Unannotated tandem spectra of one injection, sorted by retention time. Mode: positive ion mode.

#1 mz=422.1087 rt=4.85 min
mz 70.0678 abund 3, mz 98.9818 abund 10, mz 116.0742 abund 10, mz 138.0596 abund 7, mz 214.0486 abund 29, mz 269.0906 abund 29, mz 291.0656 abund 10, mz 307.1101 abund 14,
mz 325.0480 abund 14, mz 422.1138 abund 100

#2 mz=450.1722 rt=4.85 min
mz 116.0742 abund 4, mz 160.0407 abund 4, mz 220.0404 abund 9, mz 269.0929 abund 16, mz 275.0947 abund 19, mz 317.0881 abund 9, mz 335.1076 abund 100, mz 368.0591 abund 4,
mz 390.1750 abund 4, mz 422.1167 abund 7

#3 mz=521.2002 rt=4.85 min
mz 89.0433 abund 4, mz 138.0579 abund 7, mz 150.0551 abund 4, mz 152.1246 abund 4, mz 208.7726 abund 4, mz 226.0472 abund 7, mz 291.0751 abund 92, mz 309.0712 abund 7,
mz 335.1025 abund 25, mz 406.1276 abund 100

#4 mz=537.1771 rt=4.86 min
mz 281.0731 abund 2, mz 282.0659 abund 8, mz 291.0679 abund 4, mz 406.1304 abund 5, mz 415.0665 abund 2, mz 416.0634 abund 2, mz 422.1109 abund 100, mz 440.1347 abund 2,
mz 504.1495 abund 2

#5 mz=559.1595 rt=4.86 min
mz 73.0277 abund 3, mz 138.0315 abund 3, mz 160.0336 abund 6, mz 269.0952 abund 28, mz 282.0706 abund 6, mz 287.1062 abund 6, mz 384.1633 abund 99, mz 416.0549 abund 6,
mz 422.1080 abund 21, mz 559.1606 abund 100

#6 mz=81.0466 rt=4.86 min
mz 40.0188 abund 100, mz 44.9467 abund 5, mz 46.9798 abund 5, mz 51.0123 abund 5, mz 52.0412 abund 5, mz 54.0380 abund 19, mz 54.9291 abund 5, mz 58.0790 abund 5,
mz 70.0584 abund 5, mz 72.9064 abund 5

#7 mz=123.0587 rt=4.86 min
mz 41.0280 abund 12, mz 42.0342 abund 100, mz 53.0405 abund 18, mz 54.0370 abund 18, mz 68.0533 abund 12, mz 77.0410 abund 18, mz 78.0322 abund 24, mz 80.0513 abund 91,
mz 81.0502 abund 96, mz 95.0644 abund 18

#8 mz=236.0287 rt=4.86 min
mz 44.0365 abund 16, mz 56.9683 abund 62, mz 72.9628 abund 31, mz 81.0338 abund 16, mz 83.0655 abund 16, mz 106.0022 abund 47, mz 123.0594 abund 31, mz 131.0535 abund 31,
mz 136.0081 abund 100, mz 154.0215 abund 78

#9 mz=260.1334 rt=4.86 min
mz 41.0388 abund 6, mz 44.0505 abund 6, mz 54.9885 abund 6, mz 70.0655 abund 9, mz 84.0482 abund 13, mz 86.0636 abund 6, mz 98.9776 abund 100, mz 123.1171 abund 6,
mz 124.0138 abund 6, mz 130.0531 abund 13

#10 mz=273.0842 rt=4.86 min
mz 44.9580 abund 33, mz 52.9198 abund 67, mz 57.0511 abund 33, mz 70.0690 abund 33, mz 84.0817 abund 67, mz 98.9832 abund 100, mz 116.9920 abund 33, mz 125.9431 abund 33,
mz 138.0216 abund 33, mz 158.0168 abund 100

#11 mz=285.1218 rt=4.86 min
mz 55.0114 abund 33, mz 56.9662 abund 33, mz 70.0678 abund 67, mz 86.0897 abund 33, mz 95.0863 abund 33, mz 104.1424 abund 33, mz 110.0731 abund 33, mz 153.0464 abund 67,
mz 154.0268 abund 67, mz 170.0528 abund 100

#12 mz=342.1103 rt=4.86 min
mz 70.0702 abund 14, mz 97.9957 abund 28, mz 116.0757 abund 14, mz 124.0091 abund 21, mz 181.0356 abund 14, mz 183.0493 abund 100, mz 227.0372 abund 14, mz 239.0787 abund 14,
mz 283.1810 abund 21, mz 298.1234 abund 14

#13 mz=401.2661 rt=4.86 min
mz 70.0678 abund 48, mz 72.0832 abund 32, mz 86.1015 abund 48, mz 102.0576 abund 32, mz 116.0712 abund 80, mz 141.1097 abund 32, mz 175.1226 abund 48, mz 269.0860 abund 48,
mz 271.1926 abund 64, mz 401.2680 abund 100

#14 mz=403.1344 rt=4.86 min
mz 44.9326 abund 20, mz 70.0678 abund 20, mz 116.0802 abund 40, mz 143.0831 abund 40, mz 149.0273 abund 40, mz 287.0966 abund 40, mz 288.0667 abund 100, mz 297.0712 abund 60,
mz 300.9692 abund 40, mz 401.2652 abund 40

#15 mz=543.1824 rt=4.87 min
mz 65.0394 abund 11, mz 74.9789 abund 11, mz 91.0531 abund 11, mz 113.0851 abund 11, mz 116.0757 abund 21, mz 138.0629 abund 11, mz 160.0478 abund 11, mz 163.0146 abund 11,
mz 428.1235 abund 53, mz 543.1788 abund 100

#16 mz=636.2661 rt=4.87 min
mz 80.9263 abund 10, mz 112.9044 abund 10, mz 138.0596 abund 10, mz 150.8256 abund 10, mz 160.0336 abund 20, mz 218.8204 abund 10, mz 393.7029 abund 20, mz 406.1446 abund 51,
mz 521.1954 abund 100, mz 543.1886 abund 20

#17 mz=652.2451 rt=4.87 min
mz 81.9396 abund 8, mz 109.0155 abund 8, mz 110.0112 abund 8, mz 422.1023 abund 100, mz 426.1949 abund 17, mz 438.7295 abund 17, mz 440.1111 abund 17, mz 521.2146 abund 33,
mz 537.1818 abund 25, mz 601.2864 abund 17

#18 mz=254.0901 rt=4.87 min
mz 83.0642 abund 45, mz 84.0482 abund 100, mz 105.9964 abund 30, mz 126.0267 abund 75, mz 154.0233 abund 45, mz 195.1240 abund 75, mz 224.8423 abund 30, mz 225.0362 abund 30,
mz 226.1529 abund 30, mz 227.0668 abund 45

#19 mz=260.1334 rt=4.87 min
mz 44.0523 abund 5, mz 49.9975 abund 2, mz 70.0678 abund 5, mz 84.0469 abund 12, mz 86.0623 abund 7, mz 98.9776 abund 100, mz 113.0627 abund 5, mz 130.0547 abund 5,
mz 147.0847 abund 5, mz 158.9952 abund 5

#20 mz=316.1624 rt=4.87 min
mz 57.0776 abund 33, mz 67.0564 abund 33, mz 70.0678 abund 67, mz 72.0808 abund 33, mz 74.0617 abund 100, mz 84.0443 abund 67, mz 96.0480 abund 33, mz 116.0666 abund 100,
mz 142.0913 abund 67, mz 195.0788 abund 67

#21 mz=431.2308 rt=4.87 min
mz 70.0655 abund 28, mz 72.9988 abund 9, mz 74.0629 abund 9, mz 116.0757 abund 100, mz 138.0546 abund 19, mz 173.0957 abund 19, mz 199.1096 abund 19, mz 256.1216 abund 19,
mz 298.1525 abund 87, mz 303.0916 abund 38

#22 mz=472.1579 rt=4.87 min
mz 51.9976 abund 14, mz 70.0655 abund 14, mz 74.9351 abund 14, mz 111.0573 abund 14, mz 116.0742 abund 41, mz 138.0629 abund 14, mz 140.0316 abund 14, mz 160.0443 abund 27,
mz 357.0771 abund 100, mz 412.1483 abund 27

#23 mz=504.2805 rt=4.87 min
mz 72.0808 abund 12, mz 107.0698 abund 12, mz 116.0182 abund 12, mz 138.0563 abund 23, mz 160.0425 abund 12, mz 269.0860 abund 23, mz 314.1917 abund 23, mz 357.0930 abund 23,
mz 384.1550 abund 23, mz 504.2757 abund 100

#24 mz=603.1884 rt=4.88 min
mz 99.1342 abund 11, mz 190.9048 abund 11, mz 234.8278 abund 11, mz 249.9094 abund 11, mz 422.1109 abund 22, mz 428.1206 abund 22, mz 488.1288 abund 100, mz 504.1495 abund 22,
mz 504.2726 abund 32, mz 543.1820 abund 32

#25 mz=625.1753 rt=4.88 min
mz 54.9437 abund 13, mz 62.0286 abund 13, mz 88.9731 abund 13, mz 119.9657 abund 13, mz 123.8761 abund 13, mz 125.9400 abund 13, mz 132.8389 abund 13, mz 138.0529 abund 13,
mz 160.0140 abund 13, mz 510.1183 abund 100

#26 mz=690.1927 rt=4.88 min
mz 57.9548 abund 25, mz 68.9197 abund 25, mz 139.1267 abund 25, mz 160.0318 abund 25, mz 220.0841 abund 25, mz 306.2585 abund 25, mz 328.8444 abund 25, mz 510.0993 abund 50,
mz 633.1506 abund 50, mz 690.1861 abund 100

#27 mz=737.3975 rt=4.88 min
mz 85.8630 abund 50, mz 120.8664 abund 50, mz 142.1533 abund 50, mz 189.1785 abund 50, mz 219.2260 abund 50, mz 273.2284 abund 50, mz 280.8799 abund 50, mz 307.7409 abund 100,
mz 384.8384 abund 50, mz 391.9843 abund 100

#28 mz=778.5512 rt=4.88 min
mz 70.0714 abund 12, mz 78.9860 abund 12, mz 108.0200 abund 12, mz 116.0787 abund 100, mz 122.9550 abund 12, mz 208.1132 abund 12, mz 467.5532 abund 24, mz 663.4968 abund 37,
mz 737.4028 abund 37, mz 778.5479 abund 37

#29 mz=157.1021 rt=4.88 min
mz 42.0351 abund 4, mz 70.0678 abund 100, mz 98.9790 abund 2, mz 116.0757 abund 7

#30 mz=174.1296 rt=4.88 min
mz 43.0184 abund 33, mz 45.0344 abund 13, mz 46.0654 abund 100, mz 57.0458 abund 11, mz 69.0341 abund 13, mz 70.0667 abund 77, mz 71.0619 abund 83, mz 86.0597 abund 27,
mz 87.0469 abund 73, mz 101.0195 abund 37

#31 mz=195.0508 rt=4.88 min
mz 40.0633 abund 40, mz 56.9651 abund 100, mz 62.9919 abund 20, mz 70.0702 abund 20, mz 71.0607 abund 40, mz 76.0009 abund 20, mz 101.0252 abund 20, mz 105.9993 abund 40,
mz 136.0130 abund 40, mz 177.1088 abund 40

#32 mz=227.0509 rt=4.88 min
mz 44.0505 abund 40, mz 48.9999 abund 20, mz 50.0671 abund 20, mz 58.0511 abund 20, mz 70.0690 abund 40, mz 78.0173 abund 20, mz 80.0626 abund 20, mz 95.0329 abund 20,
mz 112.0533 abund 100, mz 126.0251 abund 40

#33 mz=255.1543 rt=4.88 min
mz 70.0643 abund 71, mz 72.0844 abund 12, mz 98.9790 abund 100, mz 110.0761 abund 36, mz 136.0130 abund 14, mz 154.0215 abund 26, mz 156.0812 abund 18, mz 168.0428 abund 9,
mz 196.0340 abund 9, mz 214.0445 abund 27

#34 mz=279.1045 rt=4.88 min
mz 41.0388 abund 2, mz 57.0702 abund 10, mz 98.9762 abund 3, mz 121.0348 abund 3, mz 149.0256 abund 100, mz 156.0391 abund 3, mz 163.9742 abund 2, mz 201.0518 abund 15,
mz 266.0080 abund 2, mz 279.1021 abund 12

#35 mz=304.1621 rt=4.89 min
mz 70.0667 abund 39, mz 84.0482 abund 2, mz 116.0742 abund 100, mz 130.0531 abund 16

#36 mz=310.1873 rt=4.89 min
mz 70.0655 abund 76, mz 116.0742 abund 92, mz 122.0761 abund 40, mz 123.0781 abund 50, mz 154.0215 abund 35, mz 170.0656 abund 76, mz 171.0733 abund 100, mz 188.0803 abund 36,
mz 189.0819 abund 44, mz 213.1305 abund 23

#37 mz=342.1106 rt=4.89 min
mz 97.9943 abund 21, mz 116.0711 abund 16, mz 122.0745 abund 16, mz 123.0750 abund 11, mz 124.0122 abund 21, mz 170.0730 abund 16, mz 171.0696 abund 16, mz 183.0493 abund 100,
mz 189.0954 abund 16, mz 209.1728 abund 16

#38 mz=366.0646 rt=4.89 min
mz 70.0667 abund 54, mz 116.0757 abund 100, mz 123.0532 abund 3, mz 123.9856 abund 3, mz 133.0301 abund 3, mz 141.1864 abund 3, mz 156.0830 abund 6, mz 162.9572 abund 3,
mz 183.0512 abund 8, mz 191.1339 abund 6

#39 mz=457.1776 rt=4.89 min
mz 42.9641 abund 11, mz 70.0690 abund 22, mz 97.9901 abund 11, mz 113.0089 abund 11, mz 116.0742 abund 33, mz 141.0562 abund 11, mz 183.0512 abund 44, mz 227.0414 abund 44,
mz 298.1209 abund 100, mz 342.1054 abund 70

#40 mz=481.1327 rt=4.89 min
mz 70.0667 abund 8, mz 116.0742 abund 100

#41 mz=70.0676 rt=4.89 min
mz 41.0397 abund 5, mz 42.0360 abund 2, mz 43.0553 abund 10, mz 44.0523 abund 3, mz 53.0395 abund 2, mz 53.9998 abund 1, mz 68.0521 abund 7, mz 70.0678 abund 100

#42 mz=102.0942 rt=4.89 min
mz 41.0415 abund 3, mz 42.0351 abund 8, mz 43.0535 abund 3, mz 57.9024 abund 3, mz 58.0661 abund 100, mz 59.0750 abund 16, mz 70.0678 abund 10, mz 74.0109 abund 3,
mz 87.0718 abund 3, mz 102.0916 abund 3

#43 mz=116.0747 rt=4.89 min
mz 70.0678 abund 100

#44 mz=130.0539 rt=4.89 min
mz 70.0678 abund 100

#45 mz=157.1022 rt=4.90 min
mz 42.0342 abund 12, mz 70.0666 abund 100, mz 98.9790 abund 2, mz 116.0742 abund 3

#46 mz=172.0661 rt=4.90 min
mz 42.9972 abund 12, mz 56.0513 abund 12, mz 58.0522 abund 6, mz 67.0541 abund 6, mz 70.0655 abund 44, mz 74.0617 abund 6, mz 84.0443 abund 100, mz 94.0667 abund 6,
mz 130.0595 abund 12, mz 155.1258 abund 12

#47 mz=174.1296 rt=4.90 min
mz 43.0184 abund 18, mz 45.0363 abund 14, mz 46.0663 abund 77, mz 69.0329 abund 11, mz 70.0666 abund 32, mz 71.0618 abund 100, mz 86.0636 abund 24, mz 87.0442 abund 68,
mz 101.0195 abund 67, mz 174.1308 abund 11

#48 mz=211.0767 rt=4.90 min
mz 56.9662 abund 24, mz 60.9508 abund 12, mz 65.0066 abund 12, mz 82.9464 abund 12, mz 83.0578 abund 12, mz 84.0482 abund 100, mz 86.0402 abund 12, mz 93.0472 abund 12,
mz 94.0695 abund 12, mz 130.0515 abund 60

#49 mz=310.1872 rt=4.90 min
mz 70.0666 abund 100, mz 116.0726 abund 20, mz 122.0729 abund 40, mz 123.0750 abund 56, mz 170.0656 abund 60, mz 171.0714 abund 76, mz 188.0783 abund 34, mz 189.0780 abund 29,
mz 213.1284 abund 66, mz 269.0929 abund 23

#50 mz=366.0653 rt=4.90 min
mz 70.0655 abund 34, mz 116.0742 abund 100, mz 122.0760 abund 4, mz 123.0781 abund 4, mz 141.9021 abund 4, mz 170.0693 abund 7, mz 171.0714 abund 6, mz 189.0857 abund 4,
mz 213.1346 abund 7

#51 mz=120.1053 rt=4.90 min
mz 43.0194 abund 18, mz 44.0514 abund 8, mz 45.0589 abund 3, mz 58.0672 abund 100, mz 59.0750 abund 38, mz 60.0816 abund 9, mz 77.0409 abund 6, mz 102.0959 abund 82,
mz 103.0567 abund 6, mz 120.1074 abund 4

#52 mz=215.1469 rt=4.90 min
mz 58.0672 abund 24, mz 59.0761 abund 8, mz 70.0690 abund 39, mz 72.0831 abund 100, mz 98.9790 abund 39, mz 99.9812 abund 12, mz 102.0931 abund 20, mz 112.0815 abund 16,
mz 154.9403 abund 12, mz 156.0759 abund 12

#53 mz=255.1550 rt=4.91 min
mz 56.9683 abund 14, mz 70.0655 abund 60, mz 72.0820 abund 14, mz 98.9762 abund 100, mz 110.0731 abund 98, mz 136.0146 abund 14, mz 154.0233 abund 19, mz 156.0777 abund 31,
mz 168.0446 abund 19, mz 214.0465 abund 44

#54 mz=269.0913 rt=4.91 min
mz 44.0486 abund 12, mz 56.9662 abund 12, mz 70.0678 abund 23, mz 72.9616 abund 12, mz 86.0662 abund 12, mz 110.0746 abund 100, mz 122.0760 abund 23, mz 136.0113 abund 37,
mz 152.0049 abund 17, mz 154.0233 abund 44

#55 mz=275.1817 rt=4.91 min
mz 70.0666 abund 100, mz 71.0701 abund 33, mz 72.0438 abund 33, mz 81.0477 abund 33, mz 98.9762 abund 100, mz 116.0742 abund 100, mz 144.1070 abund 67, mz 154.0233 abund 67,
mz 203.1536 abund 67, mz 215.0531 abund 67

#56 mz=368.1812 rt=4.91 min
mz 55.0562 abund 9, mz 72.0796 abund 37, mz 86.1001 abund 28, mz 104.1094 abund 19, mz 117.0604 abund 19, mz 118.0890 abund 19, mz 177.1481 abund 19, mz 184.0793 abund 37,
mz 253.1122 abund 100, mz 271.1231 abund 19

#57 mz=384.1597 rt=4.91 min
mz 44.0412 abund 4, mz 56.9641 abund 8, mz 116.0726 abund 21, mz 154.0233 abund 13, mz 172.0323 abund 8, mz 214.0218 abund 8, mz 251.0816 abund 8, mz 253.1122 abund 8,
mz 269.0906 abund 100, mz 287.1085 abund 8

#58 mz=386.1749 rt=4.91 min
mz 81.0540 abund 11, mz 105.0925 abund 11, mz 116.0757 abund 22, mz 118.0844 abund 22, mz 135.9917 abund 11, mz 154.0233 abund 11, mz 165.0900 abund 11, mz 170.9722 abund 11,
mz 269.0883 abund 100, mz 271.1069 abund 63

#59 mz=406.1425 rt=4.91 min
mz 63.0879 abund 11, mz 71.8924 abund 11, mz 116.0726 abund 33, mz 141.0696 abund 11, mz 173.0716 abund 11, mz 174.0177 abund 11, mz 176.0816 abund 11, mz 179.1025 abund 22,
mz 271.1115 abund 22, mz 291.0655 abund 100

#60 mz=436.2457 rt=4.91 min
mz 40.9866 abund 20, mz 56.9407 abund 40, mz 96.0466 abund 40, mz 126.0583 abund 80, mz 144.0699 abund 60, mz 186.0831 abund 80, mz 233.1552 abund 100, mz 291.0655 abund 40,
mz 321.0896 abund 40, mz 391.7783 abund 40

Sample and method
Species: Homo sapiens
Instrument: ABI Sciex 6600 TripleTOF
Strain: MCF-7
Genotype: wild type
Material: breast cancer cells
Run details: treatment: Wild-type; sample source: MCF-7 cell; chromatography: Reversed phase; ACQUITY UPLC BEH Amide (100 x 2.1mm,1.7um)
Dataset: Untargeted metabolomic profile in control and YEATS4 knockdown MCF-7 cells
